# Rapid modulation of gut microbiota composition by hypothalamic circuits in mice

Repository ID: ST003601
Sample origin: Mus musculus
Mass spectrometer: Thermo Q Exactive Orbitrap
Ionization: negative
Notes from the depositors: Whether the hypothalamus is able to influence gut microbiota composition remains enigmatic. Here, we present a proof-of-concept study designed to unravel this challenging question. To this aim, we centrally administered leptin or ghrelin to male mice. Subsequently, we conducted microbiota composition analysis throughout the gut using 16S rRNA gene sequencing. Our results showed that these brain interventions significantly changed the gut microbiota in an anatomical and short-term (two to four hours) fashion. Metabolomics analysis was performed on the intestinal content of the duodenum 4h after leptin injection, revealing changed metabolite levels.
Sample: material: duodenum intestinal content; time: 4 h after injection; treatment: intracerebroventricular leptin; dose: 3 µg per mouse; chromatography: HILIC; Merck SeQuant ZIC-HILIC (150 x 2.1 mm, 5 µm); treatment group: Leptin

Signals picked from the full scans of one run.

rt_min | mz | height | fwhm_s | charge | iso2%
13.34 | 228.9991 | 2.2e5 | 29 | - | -
13.34 | 538.2983 | 1.4e5 | 13 | - | -
13.34 | 153.0316 | 4.6e4 | 132 | - | -
13.39 | 75.0090 | 5.0e5 | 276 | - | -
13.39 | 296.9815 | 1.4e5 | 26 | - | -
13.39 | 362.0506 | 9.7e4 | 13 | - | -
13.39 | 222.0268 | 4.8e4 | 52 | - | -
13.39 | 313.0984 | 3.7e4 | 45 | - | -
13.44 | 90.9809 | 4.0e5 | 48 | - | -
13.44 | 273.0200 | 3.4e5 | 26 | - | -
13.44 | 292.0719 | 2.7e5 | 16 | - | -
13.44 | 354.0725 | 1.9e5 | 19 | - | -
13.44 | 294.0693 | 1.1e5 | 13 | - | -
13.44 | 119.0361 | 7.1e4 | 157 | - | -
13.44 | 156.0676 | 3.3e4 | 58 | - | -
13.50 | 370.0886 | 3.0e5 | 19 | - | -
13.50 | 75.5269 | 1.7e5 | 13 | - | -
13.50 | 401.2912 | 3.3e4 | 35 | - | -
13.55 | 317.0102 | 3.1e5 | 26 | - | -
13.55 | 319.0910 | 2.7e5 | 19 | - | -
13.60 | 161.0578 | 7.1e5 | 10 | - | -
13.60 | 303.1307 | 8.1e4 | 16 | - | -
13.60 | 371.2664 | 8.1e4 | 42 | - | -
13.60 | 256.9906 | 7.1e4 | 13 | - | -
13.60 | 118.0061 | 4.6e4 | 13 | - | -
13.60 | 438.0760 | 3.3e4 | 29 | - | -
13.60 | 98.0256 | 3.2e4 | 26 | - | -
13.66 | 262.1044 | 1.4e5 | 10 | - | -
13.66 | 133.0208 | 1.1e5 | 61 | - | -
13.66 | 319.1262 | 1.0e5 | 22 | - | -
13.66 | 418.1578 | 8.6e4 | 19 | - | -
13.66 | 138.9860 | 5.4e4 | 13 | - | -
13.66 | 295.2278 | 4.4e4 | 161 | - | -
13.71 | 273.1202 | 4.1e5 | 13 | - | -
13.71 | 628.0569 | 1.2e5 | 13 | - | -
13.71 | 159.9663 | 7.9e4 | 54 | - | -
13.71 | 454.3034 | 5.1e4 | 16 | - | -
13.76 | 218.0787 | 4.7e5 | 13 | - | -
13.76 | 68.9957 | 3.8e5 | 22 | - | -
13.76 | 175.0257 | 2.0e5 | 58 | - | -
13.76 | 540.0530 | 9.7e4 | 16 | - | -
13.76 | 187.0984 | 7.5e4 | 67 | - | -
13.76 | 194.0828 | 3.9e4 | 26 | - | -
13.76 | 141.0318 | 3.8e4 | 26 | - | -
13.76 | 236.0051 | 3.8e4 | 45 | - | -
13.76 | 191.0203 | 3.5e4 | 32 | - | -
13.76 | 158.9798 | 2.9e4 | 22 | - | -
13.76 | 156.0063 | 2.7e4 | 26 | - | -
13.76 | 171.0673 | 2.3e4 | 19 | - | -
13.82 | 91.0279 | 4.0e5 | 35 | - | -
13.82 | 259.1045 | 3.5e5 | 13 | - | -
13.82 | 322.0446 | 2.0e5 | 16 | - | -
13.82 | 140.0131 | 1.9e5 | 77 | - | -
13.82 | 289.1149 | 1.2e5 | 22 | - | -
13.82 | 435.2361 | 1.0e5 | 13 | - | -
13.82 | 124.0164 | 3.6e4 | 42 | - | -
13.82 | 115.0162 | 3.4e4 | 45 | - | -
13.82 | 144.0465 | 3.2e4 | 51 | - | -
13.87 | 172.9587 | 1.1e5 | 48 | - | -
13.87 | 229.9375 | 8.9e4 | 58 | - | -
13.87 | 159.9731 | 8.2e4 | 45 | - | -
13.87 | 248.0777 | 7.3e4 | 58 | - | -
13.87 | 168.9822 | 3.0e4 | 22 | - | -
13.92 | 232.0941 | 6.6e5 | 13 | - | -
13.92 | 83.0256 | 1.6e5 | 122 | - | -
13.92 | 254.0629 | 1.5e5 | 10 | - | -
13.92 | 188.0686 | 1.4e5 | 13 | - | -
13.92 | 229.0046 | 1.1e5 | 48 | - | -
13.92 | 142.9829 | 7.6e4 | 45 | - | -
13.92 | 186.9346 | 5.5e4 | 45 | - | -
13.92 | 163.0413 | 3.4e4 | 58 | - | -
13.92 | 166.0158 | 3.0e4 | 29 | - | -
13.98 | 376.1473 | 3.0e5 | 13 | - | -
13.98 | 292.1148 | 1.5e5 | 19 | - | -
13.98 | 182.9977 | 1.3e5 | 48 | - | -
13.98 | 182.9997 | 7.1e4 | 32 | - | -
13.98 | 439.1431 | 6.4e4 | 19 | - | -
14.03 | 68.9958 | 3.9e5 | 16 | - | -
14.03 | 71.0139 | 2.2e5 | 26 | - | -
14.03 | 164.9580 | 2.0e5 | 54 | - | -
14.03 | 157.9772 | 1.2e5 | 58 | - | -
14.03 | 248.9604 | 9.4e4 | 51 | - | -
14.03 | 417.1744 | 6.7e4 | 19 | - | -
14.03 | 221.9032 | 5.1e4 | 35 | - | -
14.03 | 514.2834 | 4.0e4 | 32 | - | -
14.03 | 148.9712 | 3.6e4 | 39 | - | -
14.03 | 226.9968 | 3.5e4 | 38 | - | -
14.03 | 320.1099 | 3.1e4 | 26 | - | -
14.08 | 129.9769 | 3.7e5 | 51 | - | -
14.08 | 245.0891 | 1.8e5 | 16 | - | -
14.08 | 349.1367 | 8.4e4 | 32 | - | -
14.08 | 181.9482 | 7.3e4 | 48 | - | -
14.08 | 236.9536 | 4.7e4 | 32 | - | -
14.08 | 98.0254 | 3.6e4 | 39 | - | -
14.08 | 82.9546 | 2.8e4 | 29 | - | -
14.14 | 82.9724 | 4.5e5 | 51 | - | -
14.14 | 377.1315 | 2.5e5 | 13 | - | -
14.14 | 248.9219 | 2.3e5 | 54 | - | -
14.14 | 357.2508 | 9.6e4 | 16 | - | -
14.14 | 558.0646 | 6.9e4 | 16 | - | -
